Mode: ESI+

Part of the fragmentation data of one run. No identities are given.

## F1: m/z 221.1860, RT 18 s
62.982:29 87.977:15 104.107:999 105.110:26 120.003:79 132.987:27 162.050:219 163.054:38 164.029:266 177.061:35 178.065:12 203.053:89

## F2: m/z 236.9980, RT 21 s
62.982:122 103.013:211 131.008:45 132.987:999 133.991:12 146.060:61 147.003:112 156.987:55 174.998:23 176.066:161 176.977:13 177.070:25 190.993:21 218.988:25 236.998:277

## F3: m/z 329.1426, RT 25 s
56.901:35 80.948:273 82.945:74 96.922:51 135.003:474 149.019:489 151.062:68 152.048:51 153.066:66 160.076:63 167.031:60 176.066:999 203.052:161 230.822:40 312.840:40

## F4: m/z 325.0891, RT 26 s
62.982:30 68.049:19 80.948:194 82.945:444 96.922:25 116.986:34 127.013:28 138.180:25 149.021:530 158.996:33 162.991:23 176.941:28 177.007:29 194.104:201 221.055:56 287.061:29 325.089:999

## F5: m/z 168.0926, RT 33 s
56.965:15 84.960:296 102.970:75 103.054:13 104.057:35 108.052:13 116.966:23 120.081:258 120.981:40 121.084:999 122.088:98 132.053:32 139.982:15 143.997:14 144.997:15 150.054:35

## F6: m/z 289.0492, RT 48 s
56.965:64 84.960:43 90.977:21 132.081:21 174.023:55 192.033:132 206.049:44 210.044:23 215.049:85 217.065:208 222.043:20 227.200:23 233.059:43 235.075:126 237.908:19 243.044:78 261.054:999 262.059:51 279.065:406 280.068:21 284.072:11 289.048:23

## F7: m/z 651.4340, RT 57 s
92.892:53 154.932:71 261.054:999 279.066:447 372.700:63 447.133:674 448.136:102

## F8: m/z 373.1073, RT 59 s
166.089:37 167.825:32 174.023:42 175.035:42 180.053:35 192.033:73 215.048:44 217.065:215 243.045:53 261.054:999 279.065:328 279.740:39 279.782:40 351.747:34 363.020:140

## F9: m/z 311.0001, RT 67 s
56.965:45 102.073:35 178.018:272 180.033:195 196.029:301 198.044:266 206.012:146 208.029:64 224.023:999 242.034:245 269.975:75 287.985:954 288.017:48 288.927:75 305.995:363

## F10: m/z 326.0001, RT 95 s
179.945:45 198.143:36 205.018:131 218.744:38 223.028:999 224.032:36 226.916:39 241.038:462 247.119:196 274.907:74 302.985:475 320.996:139

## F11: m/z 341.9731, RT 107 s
156.906:65 220.989:999 239.000:684 257.011:112 318.957:349 336.969:126

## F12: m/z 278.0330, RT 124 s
56.966:34 80.948:59 84.960:64 96.984:64 128.973:78 146.984:54 204.044:70 206.049:831 210.070:47 212.067:91 213.923:426 224.060:250 231.933:72 232.027:85 250.038:619 253.880:50 254.910:84 255.915:50 268.049:999 269.163:55

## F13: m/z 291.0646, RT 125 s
84.960:48 96.984:56 105.888:46 128.973:71 140.068:198 206.049:432 224.060:216 232.029:64 248.896:48 250.038:615 266.908:56 268.049:999 270.221:47 286.059:83

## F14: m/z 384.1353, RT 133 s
55.998:11 81.020:12 147.970:13 149.924:15 160.138:12 191.049:182 192.057:349 212.105:98 237.006:13 269.127:12 281.072:67 297.066:999 298.069:104 310.097:72 324.114:23 325.123:29 340.144:20 384.134:97

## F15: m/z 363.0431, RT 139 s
57.070:29 84.960:95 140.957:16 177.951:15 180.045:58 186.053:18 198.055:64 208.039:264 226.050:166 231.995:21 243.076:19 250.938:16 278.011:27 289.098:29 290.012:17 317.039:79 335.049:349 336.049:25 344.055:56 353.059:999 354.062:100 363.043:647

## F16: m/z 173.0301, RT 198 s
69.034:17 86.096:16 89.940:16 90.903:17 99.003:88 107.950:26 109.101:17 122.019:539 125.961:37 130.039:20 130.966:48 131.930:18 132.004:163 148.977:129 149.941:58 150.014:999 151.017:15 173.030:19

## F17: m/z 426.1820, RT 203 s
73.024:21 73.028:20 106.940:23 140.069:27 164.800:24 191.049:113 192.056:407 232.928:57 250.938:45 323.119:55 339.114:999 340.117:121 352.146:155 367.170:47 426.182:137

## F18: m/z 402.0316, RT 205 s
109.064:12 213.007:30 232.926:10 250.940:15 299.058:146 315.053:11 317.070:113 318.072:10 333.065:33 361.006:214 361.049:11 362.008:13 379.016:999 380.019:86 397.026:89 402.032:17

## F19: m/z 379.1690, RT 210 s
50.024:20 54.961:19 99.881:20 135.980:23 141.066:43 202.122:999 203.126:51 216.138:184 217.146:114 226.118:215 258.144:145 259.148:39 379.166:83

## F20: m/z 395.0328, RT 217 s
68.007:11 101.929:11 140.068:55 349.029:67 352.016:21 355.045:18 367.038:656 368.041:18 369.020:14 370.027:73 385.049:999 386.053:101 390.054:17 395.035:22

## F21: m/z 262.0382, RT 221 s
56.965:84 84.960:26 85.915:19 90.977:95 118.990:19 119.049:146 193.018:76 211.028:999 212.215:20 217.046:104 222.051:30 229.015:23 229.038:601 233.031:28 240.061:293

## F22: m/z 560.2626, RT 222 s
126.022:58 242.006:30 337.250:36 343.982:28 360.195:34 524.242:108 560.264:999

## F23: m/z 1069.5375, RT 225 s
83.980:22 126.022:296 148.004:211 159.117:35 161.132:133 175.112:29 189.127:29 319.242:23 337.252:44 379.659:23 462.267:34 480.276:77 488.215:25 500.214:999 501.218:95 518.225:867 519.226:76 536.235:514 537.239:34 538.279:89 554.247:139 965.385:25

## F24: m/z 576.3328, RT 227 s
88.033:23 95.085:25 126.022:999 131.115:20 147.117:37 159.117:41 161.133:89 171.886:26 173.132:34 178.922:22 181.032:24 213.165:35 319.240:43 320.238:22 337.254:233 338.256:24 355.263:84 462.264:194 463.271:48 480.277:287 481.280:129 549.566:23

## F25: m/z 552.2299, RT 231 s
79.075:22 343.915:26 534.217:91 552.231:999

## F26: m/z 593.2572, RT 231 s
235.168:56 343.166:206 344.173:410 552.230:999 553.234:121 570.244:449

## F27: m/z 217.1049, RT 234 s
57.990:30 83.049:148 122.059:31 157.026:286 158.030:48 173.082:39 176.973:142 194.944:60 217.105:999

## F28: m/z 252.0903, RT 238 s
52.980:16 56.965:100 59.050:21 80.018:17 80.948:16 84.960:34 121.064:22 131.936:17 133.017:18 135.081:17 149.107:16 185.085:37 200.918:18 201.081:29 203.095:307 210.950:21 221.106:155 229.075:394 247.085:999 248.089:75

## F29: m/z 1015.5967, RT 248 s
91.927:23 119.085:20 126.022:280 133.101:18 157.101:23 159.117:49 199.148:64 208.064:108 209.132:140 213.164:76 227.144:128 227.180:49 241.194:26 295.205:19 319.242:228 337.252:476 338.256:20 462.268:999 463.269:86 464.281:21 480.277:241 498.287:48

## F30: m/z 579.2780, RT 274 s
66.091:14 86.096:26 502.231:23 520.236:140 538.251:821 539.254:120 556.262:999 557.267:166 579.270:22

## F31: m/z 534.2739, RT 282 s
81.070:16 86.096:61 146.982:162 294.701:13 351.250:98 381.316:19 382.319:16 399.327:42 400.330:21 411.221:65 429.231:140 430.235:20 447.242:475 448.243:84 465.253:999 466.256:147 475.244:91 483.265:100 488.266:18 493.247:125 494.254:14 511.258:201

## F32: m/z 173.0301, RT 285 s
86.097:11 99.003:111 122.019:567 125.961:23 130.039:37 130.967:27 132.004:190 148.977:87 149.940:49 150.014:999 173.030:31

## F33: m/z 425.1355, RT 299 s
69.995:12 70.926:14 90.977:160 217.902:16 220.935:116 355.264:312 365.794:17 373.273:57 425.135:999

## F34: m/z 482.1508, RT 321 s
55.992:25 57.071:114 83.049:42 90.977:44 99.026:342 175.016:39 197.003:49 273.034:48 284.859:32 288.921:31 329.099:142 353.001:239 409.064:999 410.068:65 465.129:225

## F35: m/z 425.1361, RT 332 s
64.035:34 80.948:62 90.977:678 117.098:36 220.935:423 288.922:183 397.869:46 425.137:999

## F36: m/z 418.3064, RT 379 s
90.055:256 114.066:31 132.077:999 133.081:19 418.306:231

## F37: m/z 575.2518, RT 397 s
113.153:55 184.072:76 212.096:57 302.353:61 313.298:75 313.677:63 324.272:72 367.194:444 381.210:527 393.211:94 409.204:999

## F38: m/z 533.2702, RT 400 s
62.982:16 89.982:17 90.977:23 104.107:84 104.992:999 116.992:135 135.003:93 195.003:22 269.933:19 325.213:69 339.229:32 367.222:238 397.233:21 465.281:221 482.033:17 515.272:19

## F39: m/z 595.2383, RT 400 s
81.981:20 86.097:158 88.105:20 89.086:20 120.971:23 125.000:35 152.073:26 166.963:550 170.960:26 184.073:999 184.973:142 185.077:94 284.996:23 313.290:27 379.216:33 387.182:153 413.197:43 421.084:24 429.192:296 453.983:27 469.493:26

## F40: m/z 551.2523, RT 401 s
79.881:31 84.960:130 90.120:34 90.977:71 104.107:151 184.073:219 306.964:41 323.762:47 343.195:436 357.209:391 369.212:79 385.205:999 386.209:48 415.215:142 458.388:40

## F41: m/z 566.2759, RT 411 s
68.901:37 81.070:43 90.977:216 92.085:45 93.951:39 154.942:65 158.964:83 172.953:334 190.962:76 197.985:151 202.836:45 210.968:222 226.952:242 228.979:214 243.089:42 421.206:62 459.219:61 477.228:999 478.232:59 495.239:91 520.271:566 538.281:46

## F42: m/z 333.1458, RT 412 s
105.034:15 119.049:599 129.987:17 135.003:55 149.060:211 150.063:19 159.042:55 160.958:12 174.886:14 175.112:816 176.115:29 227.201:17 333.146:999

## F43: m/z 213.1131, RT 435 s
77.003:42 82.945:81 84.960:51 88.024:44 88.076:637 88.953:65 131.930:54 141.958:50 145.043:110 149.941:395 195.102:48 213.113:999

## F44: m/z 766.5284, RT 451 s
57.070:48 60.081:12 67.055:23 69.070:20 71.086:23 81.070:45 86.097:250 95.086:37 109.101:17 125.000:53 146.982:383 175.856:10 184.073:999 239.127:12 341.304:17 495.964:11 561.493:16 583.469:72 707.460:19 766.531:19

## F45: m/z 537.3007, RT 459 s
54.027:18 57.071:23 71.087:23 74.974:22 90.976:95 104.992:999 116.992:97 129.987:59 135.003:126 184.073:26 239.052:26 265.961:33 371.253:58 448.532:32 469.315:154 530.863:31

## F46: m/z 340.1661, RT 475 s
97.101:85 156.996:78 159.011:128 169.032:71 171.011:112 172.991:102 173.026:114 176.986:433 185.026:88 187.006:283 188.008:90 191.001:999 192.002:72 203.002:73 205.017:348 227.038:251 228.040:71 241.053:83 272.087:70 336.872:73 337.145:69 340.167:115

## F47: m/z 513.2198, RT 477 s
51.011:11 59.037:13 90.977:54 110.151:16 139.866:15 151.920:14 234.916:14 256.263:15 283.262:19 373.211:800 374.215:75 445.232:999 446.236:127

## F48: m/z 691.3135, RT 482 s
86.097:31 96.853:27 107.119:19 122.838:20 125.000:44 181.027:41 184.073:999 185.077:162 200.143:19 361.183:22 547.009:23 605.705:27 621.591:26 675.781:25 691.314:745

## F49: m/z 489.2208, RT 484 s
68.958:22 80.948:90 90.977:191 105.070:109 135.066:28 158.964:32 216.923:151 226.952:104 349.211:655 350.214:43 356.750:25 421.232:999 422.237:159

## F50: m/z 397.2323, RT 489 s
116.992:47 325.211:730 326.214:68 397.233:999

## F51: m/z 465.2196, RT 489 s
325.173:14 325.211:388 326.216:37 397.233:999 398.236:131

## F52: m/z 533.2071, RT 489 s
77.878:12 268.877:15 294.225:17 325.211:361 326.216:29 397.233:999 398.236:131

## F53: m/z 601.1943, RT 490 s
83.000:28 94.085:31 95.086:29 134.033:30 197.245:36 315.259:30 325.212:301 326.216:41 359.799:37 366.421:34 397.232:999 398.237:111 456.300:32 534.748:34

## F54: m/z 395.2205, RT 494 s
116.972:420 116.985:233 131.000:159 143.000:124 145.016:263 158.995:284 167.036:113 170.995:135 173.011:587 174.990:709 177.006:363 185.011:151 187.027:211 189.006:862 191.021:263 199.026:135 203.022:214 209.083:160 313.166:337 331.178:999 349.189:645 367.199:165

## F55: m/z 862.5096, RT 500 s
57.071:69 67.021:54 86.097:813 100.085:75 146.982:999 184.073:469 265.080:64 392.697:61 459.929:65 621.482:105 695.391:70 700.643:65

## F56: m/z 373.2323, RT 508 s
90.977:114 111.923:16 116.992:34 135.902:15 179.140:20 301.211:448 302.211:23 313.299:19 373.233:999

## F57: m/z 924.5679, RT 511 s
81.070:44 86.097:699 91.054:49 93.071:45 146.982:999 184.074:93 204.164:39 238.204:49 243.287:43 259.322:39 316.349:53 325.003:63 369.684:42 426.385:47 461.221:52 531.162:50 551.997:45 564.023:42 566.531:46 611.758:47 673.518:178 798.507:53

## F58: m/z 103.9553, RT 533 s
58.066:365 59.061:34 60.081:40 62.929:999 64.016:41

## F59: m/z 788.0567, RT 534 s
67.055:30 71.073:30 71.086:30 81.070:44 86.096:445 95.086:40 104.107:48 109.102:25 125.000:38 146.982:496 162.956:37 184.073:999 185.077:165 186.078:165 379.173:24 478.329:28 488.231:25 502.326:42 541.528:25 597.487:40 600.691:27 620.906:29

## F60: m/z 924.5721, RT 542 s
57.070:23 67.055:40 71.073:31 71.086:32 79.055:22 81.070:40 86.096:496 91.054:23 93.070:27 146.982:999 184.074:48 297.060:27 673.515:160

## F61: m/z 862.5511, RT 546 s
55.019:25 74.045:24 86.096:304 95.086:30 141.112:32 146.982:563 184.073:999 185.078:46 338.222:31 464.051:37 581.043:42 597.514:34 611.497:42 662.827:37 775.490:39 812.185:34

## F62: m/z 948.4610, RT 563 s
86.096:356 137.148:61 146.982:999 584.939:78 597.483:76 825.638:100 840.973:98 907.910:85

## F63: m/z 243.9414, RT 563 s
90.977:253 107.061:53 107.967:999
